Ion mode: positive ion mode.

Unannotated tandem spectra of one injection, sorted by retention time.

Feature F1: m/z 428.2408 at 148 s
104.0735 | 0.056 / 122.0815 | 0.211 / 136.0774 | 0.038 / 163.0857 | 0.131 / 164.0728 | 0.088 / 181.0907 | 0.038
182.0837 | 0.054 / 285.1472 | 0.439 / 286.1517 | 0.096 / 428.2390 | 1.000

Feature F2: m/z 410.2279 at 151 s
98.0618 | 0.074 / 159.0905 | 0.093 / 193.0957 | 0.084 / 241.1134 | 0.106 / 245.1513 | 0.084 / 271.1266 | 0.090
290.1442 | 0.090 / 306.1863 | 0.126 / 307.2026 | 0.081 / 410.2276 | 1.000

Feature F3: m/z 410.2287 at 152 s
135.0900 | 0.071 / 152.0044 | 0.056 / 174.1143 | 0.051 / 186.1155 | 0.088 / 205.1011 | 0.051 / 214.1122 | 0.082
233.1305 | 0.064 / 261.1676 | 0.091 / 306.1859 | 0.118 / 410.2302 | 1.000

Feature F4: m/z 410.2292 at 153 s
167.0790 | 0.114 / 168.0911 | 0.095 / 170.1004 | 0.075 / 193.0938 | 0.091 / 194.1137 | 0.084 / 214.1197 | 0.078
281.0098 | 0.075 / 285.1482 | 0.099 / 306.1789 | 0.071 / 410.2256 | 1.000

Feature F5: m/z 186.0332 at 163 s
122.9975 | 0.098 / 130.9993 | 0.121 / 131.9556 | 0.098 / 137.0380 | 0.101 / 144.0258 | 0.088 / 162.0347 | 0.307
163.0175 | 0.546 / 165.0363 | 0.091 / 181.0302 | 1.000 / 181.1357 | 0.108

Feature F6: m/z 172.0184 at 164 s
97.0072 | 0.227 / 121.0077 | 0.660 / 130.0094 | 0.386 / 139.0188 | 0.319 / 148.0194 | 1.000 / 149.0025 | 0.592
149.9348 | 0.142 / 157.0272 | 0.145 / 167.0126 | 0.195 / 172.0202 | 0.174

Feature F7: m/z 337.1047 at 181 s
121.0605 | 0.079 / 158.9665 | 0.097 / 189.1631 | 0.079 / 196.9951 | 0.079 / 235.1019 | 0.082 / 245.1519 | 0.088
291.9941 | 0.079 / 315.0490 | 0.091 / 335.1812 | 0.079 / 337.1033 | 1.000

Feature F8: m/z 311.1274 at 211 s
95.0416 | 0.035 / 109.1052 | 0.035 / 142.9353 | 0.173 / 235.1410 | 0.057 / 237.0994 | 0.036 / 267.0294 | 0.039
293.2023 | 0.036 / 294.2174 | 0.065 / 295.1955 | 0.048 / 311.1284 | 1.000

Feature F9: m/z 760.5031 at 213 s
86.0418 | 0.054 / 99.0418 | 0.067 / 104.0714 | 0.722 / 105.0640 | 0.054 / 250.0185 | 0.047 / 323.1234 | 0.067
494.3487 | 1.000 / 494.9308 | 0.067 / 495.3430 | 0.327 / 496.3632 | 0.074

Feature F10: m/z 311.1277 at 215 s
105.0332 | 0.082 / 121.1046 | 0.111 / 142.9390 | 0.253 / 211.1677 | 0.066 / 251.1231 | 0.073 / 271.1676 | 0.079
291.2023 | 0.076 / 295.2215 | 0.073 / 309.1659 | 0.073 / 311.1262 | 1.000

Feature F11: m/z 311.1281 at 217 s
129.0777 | 0.177 / 131.0509 | 0.097 / 142.9413 | 0.293 / 149.0616 | 0.093 / 175.1066 | 0.110 / 207.1863 | 0.130
229.0890 | 0.103 / 268.0662 | 0.097 / 275.2036 | 0.107 / 311.1289 | 1.000

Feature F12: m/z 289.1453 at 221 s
83.0856 | 0.194 / 104.0716 | 0.306 / 120.9565 | 0.597 / 186.2243 | 1.000 / 198.2198 | 0.254 / 211.1336 | 0.224
224.2410 | 0.172 / 251.1256 | 0.202 / 269.2099 | 0.187 / 275.2012 | 0.254

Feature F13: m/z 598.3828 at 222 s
135.0139 | 0.130 / 147.0095 | 0.248 / 198.2236 | 0.219 / 311.1277 | 0.202 / 350.2379 | 0.493 / 351.2299 | 0.185
430.1953 | 1.000 / 431.1833 | 0.123 / 518.4242 | 0.276 / 598.3831 | 0.279

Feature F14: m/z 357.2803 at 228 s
81.0695 | 0.096 / 109.1023 | 0.130 / 131.0869 | 0.113 / 145.1058 | 0.133 / 149.1288 | 0.126 / 161.1365 | 0.099
163.1529 | 0.123 / 201.1635 | 0.116 / 322.2633 | 0.123 / 357.2822 | 1.000

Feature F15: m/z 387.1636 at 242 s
136.9242 | 0.070 / 154.9360 | 0.115 / 172.9425 | 0.188 / 190.9497 | 0.101 / 341.1311 | 1.000 / 342.1270 | 0.192
359.1411 | 0.453 / 360.1396 | 0.130 / 369.2757 | 0.052 / 377.1523 | 0.120

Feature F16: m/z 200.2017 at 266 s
116.9862 | 0.121 / 134.9938 | 0.059 / 176.0089 | 0.044 / 176.9937 | 0.077 / 177.0871 | 0.048 / 183.0967 | 0.042
189.0743 | 0.062 / 194.0357 | 0.066 / 195.0326 | 0.063 / 200.2025 | 1.000

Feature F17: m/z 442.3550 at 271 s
81.0348 | 0.045 / 95.0866 | 0.052 / 104.0693 | 0.246 / 122.0809 | 0.615 / 285.2627 | 0.063 / 303.2678 | 0.370
304.2791 | 0.122 / 321.2809 | 0.063 / 355.1432 | 0.071 / 442.3554 | 1.000

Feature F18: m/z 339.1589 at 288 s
109.1001 | 0.039 / 139.0566 | 0.038 / 142.9397 | 0.159 / 183.1065 | 0.025 / 246.9076 | 0.027 / 251.1422 | 0.032
267.1183 | 0.035 / 303.1896 | 0.051 / 337.1081 | 0.177 / 339.1599 | 1.000

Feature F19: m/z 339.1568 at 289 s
78.0046 | 0.042 / 141.1269 | 0.040 / 142.9396 | 0.105 / 160.9486 | 0.051 / 237.1089 | 0.040 / 259.2135 | 0.040
265.1056 | 0.035 / 337.1059 | 0.049 / 337.3087 | 0.040 / 339.1589 | 1.000

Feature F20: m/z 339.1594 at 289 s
86.0976 | 0.049 / 91.0561 | 0.061 / 142.9397 | 0.257 / 181.2316 | 0.036 / 221.1160 | 0.046 / 240.1684 | 0.046
291.2178 | 0.051 / 323.1122 | 0.051 / 337.1107 | 0.070 / 339.1576 | 1.000

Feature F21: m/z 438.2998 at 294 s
155.0161 | 0.079 / 175.1129 | 0.058 / 261.1093 | 0.054 / 266.2865 | 0.204 / 284.2946 | 0.092 / 339.1545 | 0.076
369.1622 | 0.097 / 419.2436 | 0.054 / 420.2831 | 0.079 / 438.3018 | 1.000

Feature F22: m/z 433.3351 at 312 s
226.1723 | 0.152 / 255.2153 | 0.344 / 273.2212 | 1.000 / 274.2144 | 0.197 / 274.2345 | 0.225 / 358.2910 | 0.209
397.3088 | 0.184 / 415.3194 | 0.295 / 416.3386 | 0.238 / 433.3351 | 0.815

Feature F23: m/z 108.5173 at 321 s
95.9932 | 0.138 / 96.0094 | 1.000 / 96.0662 | 0.054

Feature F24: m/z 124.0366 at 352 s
107.0606 | 0.069 / 124.0367 | 1.000

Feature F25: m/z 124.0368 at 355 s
94.9449 | 0.101 / 124.0402 | 1.000

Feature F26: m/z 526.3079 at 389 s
104.0709 | 0.108 / 368.2790 | 0.021 / 378.2454 | 0.018 / 384.3677 | 0.019 / 454.3385 | 0.024 / 490.2911 | 0.030
508.2931 | 0.050 / 510.2911 | 0.066 / 511.3351 | 0.023 / 526.3080 | 1.000

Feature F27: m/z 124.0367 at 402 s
107.9505 | 0.245 / 124.0386 | 1.000

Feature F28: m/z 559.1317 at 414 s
223.0675 | 0.066 / 224.0672 | 0.063 / 225.0582 | 0.049 / 356.0633 | 0.047 / 357.0671 | 0.097 / 371.0952 | 0.069
372.1049 | 0.045 / 373.1025 | 0.070 / 557.4518 | 0.059 / 559.1313 | 1.000

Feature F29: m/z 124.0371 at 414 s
83.0587 | 0.231 / 107.0480 | 0.282 / 124.0409 | 1.000

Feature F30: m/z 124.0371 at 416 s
81.0694 | 0.301 / 124.0380 | 1.000

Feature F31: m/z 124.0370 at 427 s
123.0815 | 0.064 / 124.0365 | 0.369 / 124.0878 | 1.000

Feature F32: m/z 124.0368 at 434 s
123.0779 | 0.073 / 124.0344 | 0.380 / 124.0871 | 1.000

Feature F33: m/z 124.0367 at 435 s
123.0871 | 0.141 / 124.0381 | 0.266 / 124.0876 | 1.000 / 124.2777 | 0.042 / 124.3848 | 0.080

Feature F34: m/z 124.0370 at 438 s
107.0365 | 0.406 / 124.0371 | 1.000

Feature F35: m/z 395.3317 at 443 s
83.0871 | 0.442 / 125.1337 | 0.364 / 199.1488 | 0.266 / 251.1830 | 0.245 / 253.1954 | 0.582 / 269.1926 | 0.292
271.2066 | 0.194 / 377.3226 | 0.224 / 378.3350 | 0.209 / 395.3318 | 1.000

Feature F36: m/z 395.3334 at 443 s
125.1310 | 0.207 / 144.0871 | 0.123 / 199.1482 | 0.191 / 237.1679 | 0.154 / 251.1835 | 0.139 / 253.1898 | 0.128
254.1968 | 0.141 / 325.2530 | 0.154 / 377.3192 | 0.220 / 395.3318 | 1.000

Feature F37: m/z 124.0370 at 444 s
123.0896 | 0.114 / 124.0422 | 0.224 / 124.0866 | 1.000

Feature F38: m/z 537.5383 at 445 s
137.0571 | 0.040 / 281.2950 | 0.396 / 282.2814 | 1.000 / 283.2823 | 0.199 / 299.3074 | 0.679 / 300.3073 | 0.211
301.3139 | 0.046 / 489.0437 | 0.044 / 537.5394 | 0.707

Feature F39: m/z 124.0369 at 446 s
79.0414 | 0.217 / 124.0362 | 1.000

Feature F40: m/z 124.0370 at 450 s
123.0622 | 0.146 / 123.0810 | 0.164 / 124.0356 | 0.295 / 124.0880 | 1.000

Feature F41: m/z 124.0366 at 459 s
83.0506 | 1.000

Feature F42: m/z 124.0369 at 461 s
119.9593 | 0.115 / 124.0381 | 1.000

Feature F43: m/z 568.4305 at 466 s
143.0876 | 0.465 / 145.1020 | 0.473 / 157.1034 | 0.404 / 169.1000 | 0.339 / 183.1186 | 0.396 / 194.1110 | 0.416
197.1340 | 0.371 / 338.2561 | 0.416 / 476.3697 | 0.461 / 568.4307 | 1.000

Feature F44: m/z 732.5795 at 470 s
76.0381 | 0.041 / 158.0794 | 0.044 / 339.2689 | 0.060 / 340.2629 | 0.041 / 414.3029 | 1.000 / 415.3057 | 0.316
416.3105 | 0.072 / 432.3159 | 0.116

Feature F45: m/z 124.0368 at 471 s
83.0617 | 0.411 / 124.0368 | 1.000

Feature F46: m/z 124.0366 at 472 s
83.0684 | 0.134 / 124.0372 | 1.000

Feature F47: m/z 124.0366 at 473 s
83.0602 | 0.104 / 124.0353 | 1.000

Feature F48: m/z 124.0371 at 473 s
96.0436 | 0.164 / 124.0363 | 1.000

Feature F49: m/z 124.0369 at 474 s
108.0397 | 0.449 / 124.0362 | 1.000

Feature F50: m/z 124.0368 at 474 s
83.0623 | 0.647 / 124.0373 | 1.000

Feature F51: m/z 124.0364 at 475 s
123.0875 | 0.108 / 123.9662 | 0.057 / 124.0358 | 0.304 / 124.0863 | 1.000

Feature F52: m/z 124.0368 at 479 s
112.0355 | 0.250 / 124.0393 | 1.000

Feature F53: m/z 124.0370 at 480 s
83.0622 | 0.302 / 124.0376 | 1.000

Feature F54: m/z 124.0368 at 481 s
123.0899 | 0.171 / 124.0375 | 0.139 / 124.0878 | 1.000 / 124.1205 | 0.026

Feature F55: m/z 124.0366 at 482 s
83.0595 | 0.422 / 124.0384 | 1.000

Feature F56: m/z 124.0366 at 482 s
83.0594 | 0.163 / 112.0382 | 0.148 / 124.0359 | 1.000

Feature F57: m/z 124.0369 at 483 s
84.0478 | 1.000

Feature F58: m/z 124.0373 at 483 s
123.0929 | 0.053 / 124.0376 | 0.130 / 124.0867 | 1.000

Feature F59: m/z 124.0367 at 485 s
82.0637 | 0.156 / 124.0369 | 1.000

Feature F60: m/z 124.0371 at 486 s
83.0596 | 0.219 / 97.0801 | 0.219 / 124.0384 | 1.000
